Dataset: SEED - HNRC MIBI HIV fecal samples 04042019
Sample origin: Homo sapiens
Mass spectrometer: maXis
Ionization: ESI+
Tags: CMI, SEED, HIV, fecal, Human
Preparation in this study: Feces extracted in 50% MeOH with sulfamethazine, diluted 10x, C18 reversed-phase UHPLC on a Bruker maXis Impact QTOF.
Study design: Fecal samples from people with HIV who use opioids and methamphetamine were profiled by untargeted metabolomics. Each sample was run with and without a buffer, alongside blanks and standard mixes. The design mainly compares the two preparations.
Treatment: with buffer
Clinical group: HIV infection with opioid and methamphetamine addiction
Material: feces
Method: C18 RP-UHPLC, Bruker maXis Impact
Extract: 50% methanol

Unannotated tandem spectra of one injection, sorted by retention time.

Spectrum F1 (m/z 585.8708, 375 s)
89.061	10
133.086	16
144.077	3
147.081	4
166.091	4
177.112	7
188.102	2
221.137	2
316.186	100
317.190	15
393.208	2
405.233	3
437.234	2
481.261	3
525.289	4
539.284	3
569.312	4

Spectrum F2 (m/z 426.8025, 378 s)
90.055	43
223.137	19
241.147	15
259.158	16
266.179	77
267.184	12
272.222	11
282.176	6
284.189	89
285.192	14
302.200	59
303.205	11
310.169	82
311.171	16
328.179	100
329.184	15
346.190	19
399.217	10

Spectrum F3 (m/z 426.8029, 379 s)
90.055	54
183.175	10
223.138	22
241.147	23
243.161	8
259.159	17
266.179	69
267.182	16
272.221	13
284.190	100
285.192	20
302.200	53
303.203	16
310.170	95
311.173	16
328.179	96
329.183	17
346.190	15

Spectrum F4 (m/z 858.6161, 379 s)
316.186	100
317.189	17
757.470	3
758.474	7
759.477	2

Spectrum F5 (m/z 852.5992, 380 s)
133.085	3
310.169	8
311.127	21
312.128	2
316.186	63
328.180	10
346.191	2
399.217	4
537.395	3
581.384	45
582.387	16
583.389	3
735.490	2
752.517	13
753.519	7
757.471	100
758.474	37
759.479	7

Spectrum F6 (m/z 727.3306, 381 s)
89.061	1
133.085	2
233.189	1
277.215	2
282.283	1
294.203	2
313.274	19
314.277	4
316.184	2
436.279	2
453.291	1
454.292	5
455.299	2
459.346	1
625.392	1
626.388	1
627.401	3
727.332	100

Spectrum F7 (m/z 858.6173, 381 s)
311.126	2
316.186	100
317.190	16
587.397	2
757.469	6
758.474	17
759.477	6

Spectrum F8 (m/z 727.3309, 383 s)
133.083	3
216.063	5
277.216	3
282.279	6
294.205	7
313.274	62
314.277	13
316.182	4
393.237	5
436.281	10
454.291	24
455.301	7
459.339	3
609.384	2
655.408	2
656.404	2
676.402	4
727.332	100

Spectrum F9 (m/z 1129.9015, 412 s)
149.133	3
163.149	3
169.123	3
177.164	2
195.138	3
209.154	2
223.170	2
237.185	2
245.227	2
249.185	3
263.201	3
323.274	5
341.284	14
342.288	3
359.295	100
360.298	27
361.301	4

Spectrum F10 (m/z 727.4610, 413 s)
133.085	1
727.461	100

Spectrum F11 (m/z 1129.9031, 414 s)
149.133	3
163.149	2
169.123	2
177.163	2
191.180	2
195.139	3
209.154	3
223.171	2
237.186	2
245.227	3
249.186	3
263.200	3
323.274	4
341.285	14
342.287	3
359.295	100
360.298	27
361.300	3

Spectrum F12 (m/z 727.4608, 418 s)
727.311	1
727.461	100

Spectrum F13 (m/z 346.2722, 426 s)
344.218	5
346.272	100

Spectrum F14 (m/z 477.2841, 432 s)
135.117	4
155.034	4
165.093	9
337.200	4
343.220	15
474.351	5
477.282	100

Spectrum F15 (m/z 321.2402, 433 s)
112.990	4
321.239	100

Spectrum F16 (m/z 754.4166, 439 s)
177.114	4
233.188	4
277.216	4
343.220	3
751.476	13
752.464	10
754.418	100

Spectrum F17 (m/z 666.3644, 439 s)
130.031	1
133.086	1
155.010	1
165.094	1
176.057	1
177.114	1
220.087	1
233.189	2
277.217	2
321.242	1
490.339	2
491.341	1
534.256	1
607.393	2
608.394	1
663.431	2
664.406	2
666.365	100

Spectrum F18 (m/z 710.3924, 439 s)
130.031	2
133.086	4
174.059	2
177.110	3
218.085	1
233.189	2
277.218	4
651.403	2
707.399	1
707.452	5
708.435	3
708.487	2
710.391	100

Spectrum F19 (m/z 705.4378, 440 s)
86.008	51
101.060	19
130.031	48
133.087	38
147.082	21
165.091	38
174.058	61
218.083	36
233.188	78
234.193	16
262.111	38
277.218	100
278.216	19
283.259	18
321.243	16
644.017	25
703.362	20
705.436	69

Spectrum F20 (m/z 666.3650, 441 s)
89.060	2
132.029	1
165.091	1
176.054	1
209.117	1
262.111	1
277.216	2
283.262	2
339.288	1
490.331	2
607.386	3
663.396	2
664.454	1
666.366	100

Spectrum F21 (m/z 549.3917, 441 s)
104.106	2
150.068	3
174.077	3
184.072	12
185.079	3
191.104	100
192.106	12
549.389	28

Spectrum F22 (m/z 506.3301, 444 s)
128.955	4
208.043	10
488.319	100
489.319	31
490.314	12

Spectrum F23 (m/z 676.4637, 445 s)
101.061	100
102.067	8
133.088	14
145.086	6
149.098	5
209.115	7
231.171	7
233.139	6
233.189	25
277.217	24
278.218	9
321.238	6
416.171	6
576.331	12
620.323	12
621.327	15
673.398	6
676.460	36

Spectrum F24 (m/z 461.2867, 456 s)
149.045	3
223.062	7
225.043	8
281.049	5
283.026	2
299.061	13
300.065	2
349.159	4
459.274	3
461.290	100

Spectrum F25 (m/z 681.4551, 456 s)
678.435	2
681.456	100

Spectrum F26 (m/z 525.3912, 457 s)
79.055	7
121.065	4
133.087	2
142.029	2
149.098	3
150.066	3
165.087	2
177.122	3
191.052	2
191.105	100
192.106	12
525.390	35

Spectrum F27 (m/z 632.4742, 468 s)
89.060	56
121.064	39
133.087	100
165.094	31
177.120	31
209.113	24
221.152	34
233.191	46
277.218	28
299.188	28
333.279	32
447.262	55
448.265	28
455.353	54
456.352	17
503.321	36
504.319	17
559.386	23

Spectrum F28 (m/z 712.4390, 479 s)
89.061	2
133.084	4
144.076	1
177.108	1
375.236	2
712.438	100

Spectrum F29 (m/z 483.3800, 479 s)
104.107	5
453.370	5
481.367	7
483.379	100

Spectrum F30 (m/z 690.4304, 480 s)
89.060	1
133.087	4
177.092	1
177.112	1
239.111	1
325.217	4
525.285	1
687.915	1
690.431	100

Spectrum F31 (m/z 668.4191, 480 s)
89.061	3
133.087	5
177.113	2
185.994	1
213.099	1
239.109	2
265.125	1
325.214	2
554.343	2
665.421	2
668.417	100

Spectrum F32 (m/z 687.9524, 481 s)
89.063	41
133.087	88
213.091	47
257.121	38
325.214	56
326.220	47
554.340	45
646.403	100
646.893	62

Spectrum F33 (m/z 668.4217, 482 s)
89.063	1
133.089	5
177.109	2
185.995	2
525.300	1
554.344	2
665.429	2
665.914	1
668.423	100

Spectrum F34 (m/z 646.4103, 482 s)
89.061	2
133.087	2
142.072	1
233.195	1
520.266	1
643.901	1
644.401	1
646.407	100

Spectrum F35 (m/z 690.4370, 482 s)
133.087	10
519.268	4
520.281	4
646.398	4
646.911	4
690.437	100

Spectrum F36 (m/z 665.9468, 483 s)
133.093	57
177.094	65
177.112	77
624.402	100
624.912	61
625.392	62

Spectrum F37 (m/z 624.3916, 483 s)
331.958	2
393.973	3
455.991	3
476.000	3
477.994	5
540.011	13
558.025	5
622.035	100
624.391	10

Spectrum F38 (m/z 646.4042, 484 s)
89.061	3
133.089	2
155.069	2
301.153	2
481.276	2
500.303	2
643.391	2
644.016	2
646.403	100

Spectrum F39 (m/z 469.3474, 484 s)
132.079	5
146.061	20
159.094	16
188.072	100
189.077	17
205.100	8
228.233	7
423.339	4

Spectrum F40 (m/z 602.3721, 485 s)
89.061	3
133.085	2
233.193	2
287.152	1
325.210	1
485.361	2
599.387	1
599.865	2
602.371	100

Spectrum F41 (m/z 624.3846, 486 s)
393.971	3
455.990	2
475.994	2
477.990	4
540.007	11
558.018	4
622.029	100
624.385	3

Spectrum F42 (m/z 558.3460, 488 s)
128.951	3
351.227	3
558.347	100

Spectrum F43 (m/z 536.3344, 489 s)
80.949	5
282.280	5
536.332	100

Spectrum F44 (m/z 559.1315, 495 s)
73.048	8
223.062	12
224.064	5
225.062	11
266.997	6
268.995	5
285.011	6
287.006	7
300.063	7
301.069	5
301.213	18
302.061	5
355.071	6
356.072	4
357.068	23
358.069	13
557.458	5
559.130	100

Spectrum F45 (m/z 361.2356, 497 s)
249.106	7
361.236	100

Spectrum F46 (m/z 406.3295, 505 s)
321.207	86
339.218	54
340.223	20
360.323	100
361.324	33
406.329	44

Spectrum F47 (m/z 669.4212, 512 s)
294.204	5
667.400	11
667.897	9
669.419	100

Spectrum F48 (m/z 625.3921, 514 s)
393.971	3
413.977	2
475.994	2
477.989	4
540.006	11
541.008	2
558.017	3
622.029	100
623.031	25
625.392	5

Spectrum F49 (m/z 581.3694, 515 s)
109.103	11
119.085	10
133.102	3
135.117	3
147.121	4
163.110	3
185.134	4
271.141	3
299.139	68
300.140	9
397.368	9
465.229	4
581.365	100

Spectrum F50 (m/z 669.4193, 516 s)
638.410	6
667.405	14
667.906	17
669.416	100

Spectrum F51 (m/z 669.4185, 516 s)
666.414	4
667.404	7
667.902	4
669.420	100

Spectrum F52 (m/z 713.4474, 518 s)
456.494	7
459.282	4
682.908	4
711.433	5
711.502	6
711.947	8
713.445	100

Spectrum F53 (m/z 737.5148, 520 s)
87.046	3
277.220	3
619.431	3
623.353	5
734.452	4
734.957	3
737.515	100

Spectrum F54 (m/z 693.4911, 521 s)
133.085	4
357.277	3
690.425	9
690.934	5
691.423	4
691.512	3
693.492	100

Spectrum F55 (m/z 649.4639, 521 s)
89.059	3
277.221	2
508.477	2
645.901	2
646.396	18
646.901	12
647.402	9
649.466	100

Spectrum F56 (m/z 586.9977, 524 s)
109.101	5
145.102	2
271.142	4
299.139	100
300.142	17
301.152	10
558.015	3
584.369	2
585.396	3
587.000	2

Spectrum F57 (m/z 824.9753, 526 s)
102.069	2
117.090	4
121.064	3
133.088	7
144.078	2
147.079	3
177.112	2
233.189	5
234.193	2
277.217	7
602.347	2
792.489	3
793.475	2
821.548	2
821.993	5
822.502	5
822.559	5
824.974	100

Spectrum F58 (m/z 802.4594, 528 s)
144.077	2
147.079	2
165.091	1
175.133	1
209.119	1
233.191	7
234.195	1
277.216	3
637.373	3
669.425	2
713.450	2
757.467	2
758.479	1
770.458	2
770.980	2
799.977	3
800.489	4
802.461	100

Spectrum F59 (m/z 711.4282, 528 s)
80.950	2
133.087	3
233.188	8
277.219	6
367.318	10
368.322	2
533.256	3
597.421	3
708.488	3
708.961	3
709.499	2
711.429	100

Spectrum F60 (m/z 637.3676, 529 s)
132.986	4
195.037	2
205.006	2
220.999	3
227.130	2
329.248	2
330.242	3
371.068	3
438.346	3
461.339	2
634.150	43
635.147	60
637.369	100

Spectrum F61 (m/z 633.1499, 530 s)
223.063	7
225.053	3
281.050	4
282.053	3
283.049	4
285.011	4
299.067	6
300.064	5
301.060	3
343.012	3
355.069	8
356.072	12
357.067	17
358.065	5
371.097	3
372.105	4
373.095	4
633.149	100

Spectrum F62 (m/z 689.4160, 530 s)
128.950	3
277.210	3
355.259	4
357.279	5
456.270	3
473.293	4
474.299	3
633.160	4
634.149	3
686.448	4
687.476	3
689.415	100

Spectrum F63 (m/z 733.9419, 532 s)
121.064	32
133.088	26
147.082	21
165.093	24
233.190	100
234.193	20
277.216	65
357.280	33
414.298	49
415.308	27
625.395	25
669.416	45
670.422	26
704.434	40
704.926	23
713.446	69
714.441	32
733.939	32

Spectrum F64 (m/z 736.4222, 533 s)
133.089	2
165.096	2
233.190	5
277.214	4
278.220	1
339.267	1
407.209	2
415.300	2
451.229	1
581.366	2
663.569	1
669.413	3
704.445	3
704.939	2
713.443	4
714.454	1
734.426	1
736.421	100

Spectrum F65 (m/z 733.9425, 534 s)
89.062	13
133.085	28
201.165	14
233.191	50
277.215	38
339.266	14
412.285	14
414.299	100
415.301	27
416.319	14
430.298	15
663.580	28
691.393	14
692.393	34
692.894	24
693.892	13
704.929	15
713.447	26

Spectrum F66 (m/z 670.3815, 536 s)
121.064	1
147.080	1
233.190	4
234.193	1
277.214	2
407.208	1
449.287	1
493.317	1
537.341	1
581.370	2
607.385	1
625.395	3
626.394	2
638.400	1
638.899	1
667.906	1
668.402	1
670.381	100

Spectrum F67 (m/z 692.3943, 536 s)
121.062	1
133.086	3
147.081	1
165.091	1
233.191	7
277.216	3
355.263	15
356.264	4
537.342	1
581.365	1
625.398	3
651.412	1
660.409	2
660.917	1
669.421	4
670.432	2
690.417	1
692.395	100

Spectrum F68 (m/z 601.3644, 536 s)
121.065	2
165.086	2
183.066	1
233.191	5
242.850	2
277.214	3
598.450	4
599.420	2
601.364	100

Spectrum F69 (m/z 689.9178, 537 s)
133.088	10
147.081	15
159.118	9
165.092	8
177.111	9
213.165	9
233.190	22
236.237	11
245.153	9
277.217	22
355.264	100
356.265	24
373.271	12
625.398	13
660.411	9
669.419	26
670.425	14
689.917	9

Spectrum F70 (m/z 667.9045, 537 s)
121.066	25
147.080	30
165.089	25
233.190	100
234.194	25
259.204	18
277.217	68
493.316	20
524.505	81
525.506	38
537.344	37
581.368	42
599.428	25
625.393	89
626.397	24
638.389	25
638.894	26
639.408	21

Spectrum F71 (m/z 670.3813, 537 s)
121.064	1
147.081	1
233.190	4
277.217	1
363.176	1
407.207	1
451.231	1
493.316	1
537.340	1
538.351	1
581.365	2
625.394	3
626.396	2
638.391	2
638.898	1
651.404	1
668.409	1
670.382	100

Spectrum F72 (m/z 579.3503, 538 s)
121.068	1
147.084	1
233.193	1
462.376	1
559.470	2
579.352	100

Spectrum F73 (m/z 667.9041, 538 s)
121.064	40
147.081	16
233.189	39
277.216	36
278.219	16
282.289	17
321.247	18
523.494	19
524.506	100
525.507	43
537.341	16
563.358	18
581.371	17
599.431	60
621.412	31
625.393	74
638.394	52
639.403	18

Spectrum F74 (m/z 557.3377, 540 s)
223.060	2
233.188	2
236.237	5
277.217	4
355.075	2
356.076	2
463.254	2
557.337	100
